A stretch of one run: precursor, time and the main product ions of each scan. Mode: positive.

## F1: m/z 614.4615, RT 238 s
{(614.464, 100) | (177.090, 45) | (496.376, 26) | (496.340, 21) | (555.168, 5) | (184.073, 5) | (133.065, 5) | (415.233, 4) | (496.428, 4) | (414.269, 4) | (478.370, 4) | (555.344, 3) | (478.332, 2) | (453.332, 2) | (597.375, 2)}

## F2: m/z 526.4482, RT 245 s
{(526.442, 100) | (88.112, 44) | (497.340, 36) | (497.306, 12) | (184.072, 12) | (185.079, 11) | (413.269, 9) | (497.385, 9) | (497.434, 8) | (484.408, 8) | (508.364, 8) | (415.266, 6) | (327.198, 4) | (484.370, 3) | (430.397, 3) | (396.970, 3) | (497.413, 3) | (462.392, 3) | (239.146, 2) | (136.094, 2) | (327.215, 2) | (177.121, 2)}

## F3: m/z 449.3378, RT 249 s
{(59.062, 100) | (436.342, 63) | (391.285, 56) | (149.023, 51) | (449.338, 50) | (413.267, 35) | (167.035, 11) | (279.158, 10) | (429.241, 7)}

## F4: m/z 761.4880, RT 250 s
{(219.174, 100) | (761.486, 92) | (478.385, 24) | (492.407, 10) | (436.341, 9) | (744.457, 8) | (184.074, 7) | (449.342, 7) | (179.106, 6) | (391.285, 4) | (326.341, 4) | (701.393, 4) | (363.171, 4)}

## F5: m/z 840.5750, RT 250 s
{(840.575, 100) | (391.284, 69) | (798.571, 24) | (184.073, 19) | (822.565, 11) | (149.023, 9) | (798.524, 6) | (761.490, 6) | (279.160, 6) | (761.591, 5) | (780.544, 4) | (167.033, 4)}

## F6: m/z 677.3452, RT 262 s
{(617.179, 100) | (628.451, 40) | (677.345, 12) | (616.172, 8) | (569.357, 6) | (558.165, 5) | (606.449, 4)}

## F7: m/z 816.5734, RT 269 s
{(816.575, 100) | (772.549, 69) | (184.074, 19)}

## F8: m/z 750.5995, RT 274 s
{(413.266, 100) | (360.323, 53) | (750.598, 18) | (697.654, 4)}

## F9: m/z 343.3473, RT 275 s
{(340.351, 100) | (343.351, 23) | (323.321, 17) | (305.312, 8) | (340.390, 5)}

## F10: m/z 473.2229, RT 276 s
{(417.160, 100) | (473.222, 38) | (451.375, 14) | (361.097, 9) | (147.020, 9) | (165.031, 8)}

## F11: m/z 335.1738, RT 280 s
{(335.177, 100) | (279.115, 37) | (271.206, 33) | (243.176, 23) | (149.025, 21) | (223.052, 19) | (292.999, 18) | (318.191, 16) | (215.147, 12) | (295.155, 12) | (281.137, 10) | (283.144, 8) | (57.071, 7) | (256.179, 6) | (209.082, 6) | (205.082, 6) | (183.115, 5) | (292.985, 5) | (213.172, 4) | (274.975, 3) | (252.136, 3) | (241.163, 3)}

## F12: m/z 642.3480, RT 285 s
{(625.320, 100) | (642.347, 16) | (569.257, 10) | (513.196, 10) | (512.192, 9) | (624.316, 8) | (568.256, 4)}

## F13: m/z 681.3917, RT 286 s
{(621.309, 100) | (509.185, 32) | (565.248, 28) | (453.123, 8) | (335.177, 7) | (679.361, 5) | (279.114, 5) | (271.205, 4)}

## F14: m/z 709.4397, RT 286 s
{(88.113, 100) | (621.308, 91) | (509.185, 68) | (565.246, 37) | (453.122, 19) | (89.116, 17) | (279.114, 9) | (335.176, 8) | (223.052, 7) | (271.206, 6) | (622.313, 4)}

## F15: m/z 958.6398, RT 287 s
{(621.309, 100) | (722.426, 42) | (958.641, 31) | (509.184, 8) | (565.247, 7)}

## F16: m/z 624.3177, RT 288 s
{(624.319, 100) | (566.453, 32) | (510.188, 16) | (566.249, 15) | (568.256, 13) | (512.193, 12) | (511.191, 10) | (567.255, 5) | (456.128, 4) | (223.051, 4) | (224.055, 4) | (455.130, 4) | (509.183, 4) | (454.123, 3) | (565.246, 3) | (280.118, 3) | (336.179, 2) | (272.208, 2) | (225.057, 2) | (279.113, 2) | (335.177, 2) | (337.184, 2)}

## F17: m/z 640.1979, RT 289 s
{(623.316, 100) | (511.192, 16) | (567.255, 15) | (510.189, 10) | (622.314, 9) | (566.251, 5)}

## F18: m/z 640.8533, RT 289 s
{(623.318, 100) | (624.321, 85) | (511.192, 27) | (567.254, 19) | (510.188, 12) | (512.194, 10) | (568.257, 9) | (455.129, 7) | (454.126, 5) | (566.252, 4)}

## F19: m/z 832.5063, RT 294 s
{(832.510, 100) | (647.500, 87) | (621.308, 66) | (509.183, 19) | (565.247, 12) | (361.272, 8) | (453.121, 7) | (223.051, 4)}

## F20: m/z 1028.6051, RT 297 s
{(621.310, 100) | (638.337, 34) | (391.285, 34) | (1028.613, 25) | (565.248, 8) | (149.023, 4)}

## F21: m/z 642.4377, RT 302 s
{(621.309, 100) | (565.247, 20) | (625.410, 19) | (509.185, 18) | (642.436, 11) | (638.333, 10) | (453.123, 4)}

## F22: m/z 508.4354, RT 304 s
{(508.436, 100) | (478.387, 78) | (445.366, 17) | (463.391, 5) | (307.296, 4) | (478.447, 4) | (427.354, 4) | (445.397, 4) | (463.376, 4) | (118.121, 3)}

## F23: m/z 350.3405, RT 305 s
{(350.342, 100) | (279.094, 44) | (195.021, 29) | (149.025, 24) | (219.058, 22) | (195.056, 12) | (237.063, 11) | (237.106, 11) | (177.046, 8) | (209.079, 8) | (177.009, 7) | (173.052, 7) | (183.037, 5) | (195.068, 4) | (69.074, 4) | (279.161, 3) | (260.052, 3) | (88.113, 2) | (112.075, 2)}

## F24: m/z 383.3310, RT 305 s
{(383.331, 100) | (350.343, 39) | (279.096, 13) | (350.265, 6) | (219.057, 4) | (195.019, 3) | (267.146, 3) | (237.058, 2) | (350.940, 2) | (350.214, 2)}

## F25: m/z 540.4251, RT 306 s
{(517.350, 100) | (485.358, 47) | (540.422, 11) | (429.328, 6)}

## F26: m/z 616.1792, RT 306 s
{(616.175, 100) | (517.347, 50) | (540.425, 25) | (485.362, 21) | (557.160, 9) | (428.389, 4)}

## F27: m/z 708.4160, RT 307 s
{(708.412, 100) | (616.176, 61) | (88.113, 15) | (557.162, 11) | (517.347, 8) | (676.225, 5) | (540.427, 4) | (485.355, 4)}

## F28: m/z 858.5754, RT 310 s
{(858.570, 100) | (673.519, 22) | (675.543, 21) | (184.073, 10) | (59.063, 3) | (800.574, 3) | (616.178, 2) | (387.291, 1)}

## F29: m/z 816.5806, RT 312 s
{(800.575, 100) | (816.572, 54) | (184.073, 14)}

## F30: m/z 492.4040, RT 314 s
{(327.252, 100) | (417.159, 46) | (102.128, 42) | (488.388, 37) | (458.430, 22) | (418.171, 16) | (475.293, 16) | (478.381, 15) | (478.399, 13) | (251.052, 13) | (299.218, 12) | (355.286, 10) | (100.117, 8) | (428.380, 7) | (325.317, 6) | (361.096, 5) | (359.013, 4) | (165.033, 4)}

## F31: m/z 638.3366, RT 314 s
{(630.447, 100) | (621.311, 70) | (608.464, 68) | (571.372, 48) | (638.339, 17) | (565.248, 13) | (509.187, 12) | (590.456, 7)}

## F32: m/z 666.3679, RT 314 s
{(621.308, 100) | (630.443, 39) | (608.463, 37) | (666.366, 36) | (509.186, 20) | (571.371, 19) | (565.247, 14) | (638.335, 8) | (453.120, 5) | (335.179, 5) | (223.052, 4) | (590.453, 4)}

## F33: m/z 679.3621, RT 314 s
{(621.310, 100) | (679.364, 87) | (666.365, 46) | (608.466, 30) | (509.186, 27) | (630.450, 21) | (571.375, 14) | (565.249, 13) | (59.062, 13) | (638.329, 7) | (666.526, 7) | (453.122, 7) | (619.189, 6) | (569.247, 4)}

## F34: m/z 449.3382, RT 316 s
{(59.063, 100) | (436.344, 50) | (391.288, 50) | (149.023, 42) | (383.330, 36) | (449.333, 29) | (167.034, 9) | (279.161, 7)}

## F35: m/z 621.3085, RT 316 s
{(621.313, 100) | (436.340, 54) | (449.339, 42) | (391.285, 40) | (604.495, 30) | (383.328, 23) | (509.194, 22) | (565.240, 21) | (453.118, 16) | (231.264, 13) | (279.158, 9) | (352.257, 8) | (167.038, 7) | (449.268, 6) | (59.068, 5) | (449.387, 5) | (449.414, 5) | (335.180, 4) | (149.021, 4) | (509.174, 3) | (223.051, 2)}

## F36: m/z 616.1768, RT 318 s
{(616.178, 100) | (352.356, 66) | (557.165, 13) | (571.375, 3) | (498.157, 3)}

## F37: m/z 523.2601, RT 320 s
{(523.262, 100) | (159.081, 51) | (131.085, 13) | (159.020, 10) | (215.082, 10) | (253.121, 6) | (107.050, 5) | (144.056, 3) | (145.063, 3) | (131.049, 3) | (129.069, 2)}

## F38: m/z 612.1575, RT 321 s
{(523.260, 100) | (299.061, 28) | (159.080, 22) | (612.164, 20) | (355.071, 17) | (297.083, 11) | (223.062, 7) | (159.019, 7) | (215.083, 7) | (253.118, 6) | (523.362, 5) | (281.053, 4)}

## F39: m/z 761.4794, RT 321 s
{(625.518, 100) | (219.174, 42) | (761.483, 32) | (703.563, 29) | (184.073, 20) | (632.327, 14) | (723.543, 12) | (339.290, 10) | (688.401, 7) | (702.569, 6) | (744.461, 6) | (540.478, 5) | (625.353, 5) | (299.064, 5) | (523.257, 5) | (664.465, 4) | (585.180, 4)}

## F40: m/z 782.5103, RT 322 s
{(778.537, 100) | (184.073, 31) | (761.573, 4)}

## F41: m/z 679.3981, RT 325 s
{(679.397, 100) | (621.346, 36) | (340.358, 15) | (666.385, 7) | (59.063, 6) | (619.185, 1)}

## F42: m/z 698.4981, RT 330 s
{(689.559, 100) | (698.498, 60) | (184.074, 46) | (653.443, 16) | (656.171, 15) | (119.085, 7)}

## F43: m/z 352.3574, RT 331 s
{(352.357, 100) | (279.092, 15) | (219.058, 13) | (149.024, 7) | (195.054, 5) | (195.016, 3) | (173.056, 3) | (219.081, 3) | (237.061, 2) | (237.097, 2) | (167.036, 1) | (177.043, 1) | (237.028, 1) | (128.061, 1) | (142.119, 1) | (115.076, 1) | (156.142, 1)}

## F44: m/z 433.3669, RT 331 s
{(431.367, 100) | (433.365, 31) | (391.284, 17) | (165.091, 12) | (167.072, 12) | (307.303, 9) | (149.022, 8) | (431.255, 5) | (151.075, 5) | (127.075, 5) | (167.099, 4)}

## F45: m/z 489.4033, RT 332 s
{(429.373, 100) | (453.391, 89) | (447.343, 82) | (431.378, 55) | (447.360, 45) | (447.383, 41) | (453.332, 41) | (59.065, 23) | (431.344, 22) | (391.283, 16) | (289.181, 15) | (435.391, 15) | (187.033, 15) | (307.298, 12) | (447.301, 11) | (345.271, 7) | (149.025, 7)}

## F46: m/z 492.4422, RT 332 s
{(429.372, 100) | (492.440, 79) | (447.345, 35) | (489.405, 10) | (475.301, 10) | (102.129, 10) | (419.235, 9) | (453.389, 8) | (435.382, 8) | (453.340, 8) | (165.089, 8) | (431.375, 6) | (447.381, 5) | (163.114, 4)}

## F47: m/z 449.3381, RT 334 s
{(413.267, 100) | (59.063, 31) | (449.342, 19) | (301.139, 7)}

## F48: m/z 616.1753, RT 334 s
{(616.177, 100) | (557.166, 12) | (413.267, 12) | (478.391, 10) | (505.443, 9) | (505.400, 8) | (505.365, 4) | (478.317, 2) | (505.343, 2) | (449.334, 2) | (447.459, 2) | (386.258, 2) | (59.068, 1)}

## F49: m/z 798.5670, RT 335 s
{(776.520, 100) | (798.563, 29) | (593.454, 17) | (717.444, 17) | (727.573, 12) | (391.287, 8) | (184.073, 6)}

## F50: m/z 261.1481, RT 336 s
{(98.975, 100) | (116.985, 100) | (134.996, 81) | (158.012, 53) | (178.025, 45) | (159.017, 42) | (195.021, 39) | (177.028, 33) | (56.968, 25) | (99.981, 25) | (139.995, 10)}

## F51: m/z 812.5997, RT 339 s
{(219.175, 100) | (754.534, 37) | (812.596, 17) | (184.073, 8) | (203.143, 6)}

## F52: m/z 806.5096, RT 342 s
{(782.563, 100) | (184.074, 81) | (185.077, 15) | (754.540, 13) | (186.078, 5) | (803.975, 5) | (588.339, 5) | (370.174, 5)}

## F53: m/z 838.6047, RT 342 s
{(780.554, 100) | (822.484, 49) | (838.600, 49) | (806.510, 25) | (184.073, 20) | (806.558, 16) | (822.562, 10)}

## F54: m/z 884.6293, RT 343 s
{(842.579, 100) | (871.610, 82) | (884.635, 48) | (802.531, 14) | (871.693, 8) | (743.459, 6) | (184.074, 4) | (839.895, 4) | (826.589, 4)}

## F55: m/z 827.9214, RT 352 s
{(757.557, 100) | (184.073, 92) | (185.076, 16) | (809.590, 14) | (807.576, 11) | (806.568, 10) | (769.476, 10) | (645.485, 8)}

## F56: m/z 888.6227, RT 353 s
{(830.570, 100) | (628.538, 84) | (627.534, 54) | (184.073, 12) | (341.305, 8)}

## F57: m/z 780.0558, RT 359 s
{(184.074, 100) | (768.555, 79)}

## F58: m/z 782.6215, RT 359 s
{(184.074, 100) | (780.066, 15) | (780.554, 6) | (125.000, 6) | (184.961, 5) | (520.341, 5) | (185.067, 5)}

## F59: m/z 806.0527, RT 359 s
{(184.074, 100) | (803.990, 12) | (782.570, 9)}

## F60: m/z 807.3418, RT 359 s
{(184.074, 100) | (185.077, 23) | (804.986, 10)}

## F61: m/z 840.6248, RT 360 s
{(782.572, 100) | (818.571, 28) | (840.623, 24) | (184.073, 17)}

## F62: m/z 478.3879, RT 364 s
{(88.113, 100) | (149.032, 22)}

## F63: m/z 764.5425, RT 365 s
{(764.533, 100) | (623.506, 71) | (745.559, 19) | (184.074, 10) | (337.274, 6)}

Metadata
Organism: Mus musculus
This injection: material: plasma; time: 10 months; treatment: maternal Western diet plus BPA
Project: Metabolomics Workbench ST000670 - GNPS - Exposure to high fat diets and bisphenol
